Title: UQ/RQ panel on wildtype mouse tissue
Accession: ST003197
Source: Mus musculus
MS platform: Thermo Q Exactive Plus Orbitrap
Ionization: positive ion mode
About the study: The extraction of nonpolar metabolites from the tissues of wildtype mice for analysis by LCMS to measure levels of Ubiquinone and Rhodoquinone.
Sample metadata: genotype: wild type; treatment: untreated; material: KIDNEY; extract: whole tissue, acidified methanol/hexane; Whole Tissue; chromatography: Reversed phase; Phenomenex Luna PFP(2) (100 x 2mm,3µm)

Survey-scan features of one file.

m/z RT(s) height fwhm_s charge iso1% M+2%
626.591 278 2.0e5 5 - - -
614.553 278 2.0e5 4 - - -
932.722 278 2.0e5 3 2 83 -
945.217 278 1.7e5 3 - - -
903.671 278 1.7e5 3 1 68 -
815.649 278 1.5e5 12 - - -
930.724 278 1.4e5 5 - - -
618.492 278 1.1e5 2 - - -
936.748 278 8.4e4 7 - - -
608.967 278 7.6e4 3 1 44 -
905.222 278 7.5e4 2 - - -
634.575 278 6.3e4 4 - - -
634.982 278 2.7e5 4 2 88 -
621.974 278 2.3e5 4 2 86 -
889.235 278 1.9e5 3 1 87 88
918.229 278 1.9e5 2 2 139 -
957.731 278 1.8e5 5 - - -
944.242 278 1.8e5 2 2 165 -
634.474 278 1.8e5 2 - - -
754.567 278 1.6e5 4 - - -
647.989 278 1.4e5 2 1 43 -
946.204 278 1.1e5 3 1 91 66
621.465 278 9.1e4 2 - - -
745.540 279 1.9e5 4 - - -
696.575 279 1.8e5 7 1 49 -
670.558 279 1.6e5 5 - - -
956.742 279 1.5e5 4 2 69 -
916.741 279 1.3e5 3 - - -
846.684 279 1.3e5 6 - - -
660.487 279 9.9e4 2 - - -
644.505 279 6.4e4 2 - - -
853.652 280 2.6e5 4 - - -
747.572 280 2.6e5 3 - - -
791.543 280 2.4e5 11 - - -
921.702 280 2.1e5 5 - - -
800.610 280 2.0e5 2 - - -
895.718 280 1.8e5 12 - - -
825.623 280 1.6e5 11 - - -
854.672 280 1.5e5 6 - - -
955.742 280 1.4e5 4 - - -
873.695 280 1.2e5 4 - - -
940.689 280 1.1e5 3 - - -
860.648 280 9.8e4 5 - - -
730.582 280 9.7e4 5 - - -
797.633 280 9.3e4 5 - - -
894.733 280 9.1e4 8 - - -
623.507 280 8.6e4 4 - - -
978.740 280 7.9e4 6 - - -
979.731 280 7.3e4 5 - - -
778.683 280 6.8e4 7 - - -
986.743 280 6.3e4 9 - - -
674.490 280 5.9e4 2 - - -
794.690 280 5.7e4 7 - - -
683.499 280 2.9e5 2 - - -
899.701 280 2.2e5 3 - - -
671.461 280 2.1e5 2 - - -
805.582 280 2.1e5 6 - - -
885.675 280 1.6e5 4 - - -
901.700 280 1.6e5 4 - - -
857.662 280 1.3e5 7 - - -
883.681 280 1.3e5 4 - - -
831.618 280 1.1e5 4 - - -
743.615 280 1.1e5 5 - - -
914.708 280 9.4e4 3 - - -
875.635 280 7.4e4 5 - - -
713.522 280 7.3e4 4 - - -
872.715 281 1.4e5 5 - - -
670.407 281 1.1e5 4 - - -
618.572 281 9.7e4 4 - - -
685.190 281 1.7e5 5 1 47 -
797.378 281 1.7e5 4 - - -
685.680 281 1.6e5 4 1 44 -
920.746 281 1.1e5 7 - - -
975.764 282 2.7e5 6 1 74 -
766.377 282 2.6e5 4 1 58 -
711.924 282 1.8e5 2 - - -
893.705 282 1.6e5 8 - - -
663.153 282 1.5e5 4 1 55 -
765.379 282 1.5e5 3 - - -
663.756 282 1.5e5 4 - - -
799.470 282 1.4e5 3 - - -
721.503 282 1.2e5 3 - - -
691.408 282 1.1e5 2 - - -
796.376 282 9.9e4 4 - - -
663.821 282 8.5e4 4 3 97 -
842.504 282 7.9e4 3 - - -
828.549 282 6.7e4 9 - - -
743.389 282 5.8e4 2 - - -
861.627 283 2.8e5 4 - - -
906.717 283 2.6e5 5 - - -
775.548 283 1.7e5 2 - - -
892.692 283 1.7e5 5 - - -
774.552 283 1.6e5 5 - - -
766.532 283 1.6e5 23 - - -
680.724 283 8.5e4 3 - - -
734.653 283 6.8e4 4 1 63 -
796.533 283 6.2e4 5 - - -
685.119 283 5.7e4 5 - - -
794.566 283 1.5e5 5 - - -
682.954 283 8.5e4 2 1 62 -
620.436 283 7.5e4 14 - - -
991.734 284 7.7e4 16 - - -
634.453 284 7.4e4 5 - - -
714.508 284 5.9e4 2 - - -
908.709 284 2.9e5 10 - - -
867.593 284 2.5e5 3 - - -
662.580 284 2.2e5 2 - - -
847.573 284 2.1e5 3 - - -
645.551 284 1.9e5 2 - - -
814.634 284 1.8e5 6 - - -
629.552 284 1.6e5 3 - - -
701.531 284 1.3e5 5 - - -
702.544 284 1.2e5 4 - - -
670.513 284 1.0e5 4 - - -
676.517 284 8.1e4 3 - - -
605.517 284 7.0e4 4 - - -
641.536 284 6.9e4 2 - - -
601.554 284 5.7e4 4 - - -
887.673 285 2.4e5 13 - - -
813.624 285 2.0e5 3 - - -
905.683 285 1.8e5 6 - - -
957.719 285 1.7e5 8 1 75 -
767.574 285 1.6e5 5 - - -
745.550 285 1.5e5 6 - - -
632.581 285 1.4e5 5 1 49 23
932.702 285 1.3e5 5 - - -
983.729 285 1.3e5 6 1 64 -
771.559 285 1.0e5 5 - - -
946.764 285 9.3e4 4 - - -
860.648 285 9.3e4 4 - - -
858.674 285 8.4e4 4 - - -
699.601 285 8.4e4 7 - - -
658.604 285 6.3e4 3 - - -
895.731 286 1.5e5 7 - - -
741.565 286 1.4e5 4 - - -
903.707 286 1.2e5 5 - - -
715.537 286 1.1e5 7 - - -
610.982 286 7.9e4 5 1 30 -
754.596 286 2.9e5 3 - - -
885.661 286 2.7e5 3 1 68 -
939.709 286 2.6e5 14 1 66 -
689.529 286 2.2e5 7 - - -
929.739 286 1.9e5 5 - - -
845.634 286 1.5e5 5 - - -
871.665 286 1.5e5 6 1 52 64
865.586 286 1.2e5 4 1 60 -
623.491 286 9.4e4 3 - - -
690.627 286 8.4e4 5 - - -
794.689 286 8.4e4 12 - - -
877.653 286 8.1e4 7 - - -
992.745 286 6.3e4 2 - - -
897.706 287 2.0e5 4 - - -
827.630 287 1.9e5 10 - - -
765.525 287 1.7e5 8 - - -
966.717 287 1.4e5 7 - - -
861.652 287 2.5e5 12 - - -
638.574 287 2.4e5 4 1 46 18
786.614 287 2.2e5 21 - - -
801.622 287 2.0e5 4 1 61 -
836.660 287 1.9e5 6 - - -
623.990 287 1.6e5 4 2 86 -
828.674 287 1.5e5 3 - - -
832.672 287 1.5e5 3 - - -
612.560 287 1.5e5 4 1 55 -
636.998 287 1.5e5 4 2 93 -
771.582 287 1.2e5 3 - - -
846.653 287 1.2e5 7 - - -
732.614 287 1.2e5 3 - - -
799.609 287 1.1e5 3 - - -
896.729 287 1.1e5 11 - - -
934.260 287 1.0e5 4 - - -
935.262 287 1.0e5 3 - - -
621.547 287 1.0e5 2 - - -
690.521 287 9.9e4 6 1 53 -
875.649 287 9.5e4 4 - - -
826.638 287 9.0e4 10 - - -
947.271 287 8.7e4 4 1 66 -
921.250 287 8.5e4 4 1 83 -
655.572 287 8.1e4 8 - - -
698.599 287 8.1e4 6 - - -
967.262 287 8.0e4 4 1 91 -
670.004 287 7.6e4 4 1 42 -
636.495 287 7.6e4 5 - - -
650.009 287 7.3e4 4 2 80 -
647.458 287 7.1e4 4 1 58 -
664.583 287 7.1e4 2 - - -
970.737 287 7.1e4 4 - - -
807.573 288 2.9e5 32 - - -
829.660 288 2.8e5 5 1 72 47
756.592 288 2.4e5 5 - - -
953.733 288 2.3e5 23 1 89 -
687.558 288 1.9e5 4 - - -
809.618 288 1.8e5 16 - - -
626.537 288 1.6e5 4 - - -
980.276 288 1.2e5 6 2 94 -
847.639 288 1.1e5 2 - - -
803.635 288 1.1e5 4 - - -
660.498 288 9.5e4 5 - - -
954.252 288 6.8e4 3 1 94 -
656.998 288 6.2e4 4 1 38 -
781.594 289 2.7e5 7 1 65 -
785.624 289 1.8e5 5 - - -
901.694 289 1.6e5 23 - - -
821.631 289 1.0e5 7 1 61 -
904.755 289 9.6e4 7 - - -
784.615 289 9.5e4 4 - - -
688.618 289 9.0e4 4 - - -
920.718 289 8.5e4 9 - - -
918.701 289 7.6e4 9 - - -
661.535 289 7.6e4 4 - - -
740.503 289 7.4e4 4 - - -
696.581 289 6.8e4 2 - - -
993.749 289 5.8e4 6 - - -
616.577 289 2.2e5 12 - - -
899.692 289 1.9e5 16 - - -
608.505 289 1.9e5 6 1 45 -
666.644 289 1.6e5 6 1 35 -
859.663 289 1.4e5 5 1 72 -
869.698 289 1.3e5 9 1 70 -
839.649 289 1.2e5 9 1 72 -
773.562 289 1.2e5 6 - - -
943.718 289 1.1e5 5 - - -
631.580 289 9.0e4 11 - - -
758.595 289 8.9e4 7 - - -
742.612 289 7.3e4 5 - - -
610.601 289 6.2e4 4 - - -
747.561 290 1.8e5 9 - - -
813.694 290 1.1e5 4 - - -
614.572 290 8.7e4 6 - - -
843.696 290 8.6e4 6 - - -
847.626 290 1.3e5 6 - - -
651.553 290 8.6e4 5 - - -
634.452 290 6.8e4 5 - - -
744.576 291 2.8e5 5 1 42 -
717.563 291 2.1e5 9 - - -
790.537 291 2.0e5 2 - - -
738.625 291 8.2e4 4 1 63 -
722.502 291 8.0e4 21 - - -
964.250 291 5.9e4 3 1 90 62
963.252 291 5.8e4 4 - - -
603.599 292 2.5e5 3 - - -
764.644 292 1.4e5 4 1 61 -
790.657 292 1.2e5 3 1 57 -
640.630 292 1.1e5 6 - - -
718.591 292 2.9e5 3 - - -
719.608 292 1.4e5 3 1 31 -
740.516 292 8.6e4 4 - - -
710.518 292 6.8e4 4 - - -
848.619 292 6.0e4 4 - - -
697.535 293 2.7e5 4 1 41 -
671.507 293 2.1e5 4 1 60 15
692.580 293 1.9e5 4 1 49 -
932.690 293 1.3e5 8 - - -
895.731 293 1.2e5 4 - - -
666.567 293 1.2e5 3 - - -
815.649 293 1.0e5 6 - - -
667.554 293 7.0e4 4 - - -
714.503 293 5.9e4 4 - - -
819.591 294 2.8e5 3 1 51 -
905.671 294 2.0e5 10 1 63 -
859.681 294 1.3e5 4 - - -
774.254 294 8.6e4 4 1 70 71
963.721 294 7.2e4 2 - - -
825.642 294 1.2e5 6 - - -
985.746 294 1.2e5 5 1 67 -
959.730 295 2.5e5 6 1 72 -
621.536 295 7.3e4 2 - - -
898.742 295 1.1e5 5 - - -
608.515 295 7.8e4 5 - - -
946.722 295 7.5e4 3 - - -
800.613 295 7.1e4 4 - - -
948.692 295 6.9e4 4 - - -
607.527 296 1.4e5 5 - - -
660.617 296 1.3e5 5 1 47 31
665.569 296 8.2e4 5 - - -
835.633 297 2.0e5 4 - - -
779.542 297 1.4e5 7 1 65 -
613.556 297 1.1e5 9 1 49 -
823.654 297 1.1e5 4 - - -
843.683 297 8.3e4 6 - - -
966.717 297 8.2e4 12 - - -
875.657 297 8.1e4 9 - - -
873.652 297 7.2e4 9 - - -
802.625 297 6.9e4 6 - - -
981.735 297 5.8e4 9 1 49 -
758.608 298 2.3e5 8 1 60 -
601.521 298 2.2e5 4 - - -
689.569 298 1.9e5 4 1 46 -
787.627 298 1.9e5 4 - - -
789.631 298 1.3e5 5 - - -
922.683 298 1.3e5 4 - - -
834.730 298 1.3e5 4 - - -
810.640 298 1.2e5 17 - - -
705.026 298 1.1e5 3 1 67 -
631.575 298 1.1e5 7 - - -
749.564 298 9.2e4 7 - - -
956.737 298 9.0e4 21 - - -
781.581 298 8.9e4 5 - - -
772.525 298 7.3e4 13 - - -
832.588 298 6.9e4 4 - - -
675.497 298 2.8e5 4 1 45 -
877.718 298 2.2e5 4 1 74 -
631.112 298 2.1e5 4 1 56 52
812.653 298 2.1e5 21 - - -
775.583 298 1.8e5 4 - - -
854.654 298 1.5e5 6 - - -
869.699 298 1.4e5 5 - - -
705.518 298 1.4e5 2 - - -
692.016 298 1.4e5 3 2 93 -
801.609 298 1.3e5 9 - - -
638.215 298 1.1e5 3 1 59 43
880.673 298 1.0e5 11 - - -
610.389 298 9.7e4 4 1 58 -
609.977 298 8.9e4 2 1 61 -
685.783 298 7.5e4 3 - - -
785.627 299 2.5e5 17 - - -
888.672 299 1.9e5 18 - - -
855.650 299 1.8e5 5 - - -
815.644 299 1.6e5 4 - - -
923.735 299 1.4e5 6 1 74 -
743.479 299 1.2e5 4 - - -
628.550 299 1.1e5 4 1 51 -
605.540 299 9.0e4 5 - - -
849.630 299 8.5e4 5 - - -
803.618 299 6.0e4 4 - - -
763.584 300 2.1e5 9 - - -
928.719 300 1.5e5 6 - - -
823.642 300 1.4e5 10 1 63 -
930.727 300 9.6e4 10 - - -
995.725 300 6.4e4 6 - - -
608.599 300 6.1e4 9 - - -
929.710 300 1.8e5 12 - - -
860.730 301 2.4e5 7 - - -
604.526 301 1.4e5 17 - - -
678.477 301 7.3e4 20 - - -
647.557 301 7.2e4 4 - - -
900.722 301 6.6e4 4 - - -
787.611 301 1.9e5 3 - - -
766.656 301 1.9e5 5 1 56 -
621.538 301 1.6e5 6 1 46 -
642.604 301 8.5e4 5 - - -
741.656 301 7.7e4 9 1 49 -
922.736 301 7.3e4 2 - - -
792.684 302 1.3e5 6 1 53 -
761.589 302 9.8e4 4 - - -
905.697 303 2.8e5 6 - - -
829.656 303 1.8e5 11 - - -
828.666 303 1.7e5 7 - - -
784.639 303 1.1e5 4 - - -
738.505 303 1.8e5 65 - - -
957.704 303 1.4e5 6 1 55 -
965.732 303 1.1e5 4 - - -
982.272 303 7.7e4 9 1 62 -
803.628 303 6.9e4 6 - - -
969.749 304 2.3e5 25 - - -
752.554 304 2.0e5 14 1 51 24
853.564 304 1.9e5 2 - - -
741.525 304 1.3e5 3 1 60 26
744.554 304 1.1e5 5 - - -
836.591 304 1.0e5 3 - - -
770.557 304 1.0e5 32 - - -
696.615 304 7.8e4 4 - - -
922.543 304 6.6e4 4 1 38 -
674.643 304 5.9e4 5 - - -
715.522 305 1.5e5 3 1 69 -
673.527 305 1.2e5 5 - - -
904.740 305 1.0e5 12 - - -
960.725 305 7.7e4 13 - - -
778.567 305 5.9e4 10 - - -
945.716 305 2.8e5 3 - - -
861.670 305 2.3e5 12 - - -
946.703 305 1.5e5 3 - - -
987.761 305 1.2e5 5 1 63 41
854.706 305 1.2e5 5 - - -
928.724 305 1.2e5 8 - - -
686.574 305 9.6e4 7 - - -
872.747 305 8.8e4 7 - - -
612.611 305 8.8e4 9 - - -
952.706 305 7.6e4 3 - - -
875.668 305 7.5e4 6 1 67 -
940.744 306 2.9e5 6 - - -
961.746 306 2.5e5 6 1 69 43
765.615 306 2.4e5 5 - - -
949.707 306 2.1e5 4 1 57 -
791.633 306 1.7e5 5 - - -
948.733 306 1.2e5 4 - - -
902.720 306 8.9e4 4 - - -
610.628 307 9.8e4 11 1 47 -
900.742 307 7.7e4 5 - - -
923.705 308 2.4e5 4 1 56 -
897.734 308 2.0e5 18 - - -
836.754 308 1.6e5 10 - - -
781.554 308 1.5e5 5 - - -
877.692 308 1.3e5 12 - - -
851.679 308 1.3e5 17 - - -
835.626 308 1.6e5 4 - - -
782.567 308 1.1e5 11 - - -
773.514 308 9.6e4 7 1 75 -
771.528 308 6.5e4 5 - - -
727.563 309 2.6e5 4 1 72 -
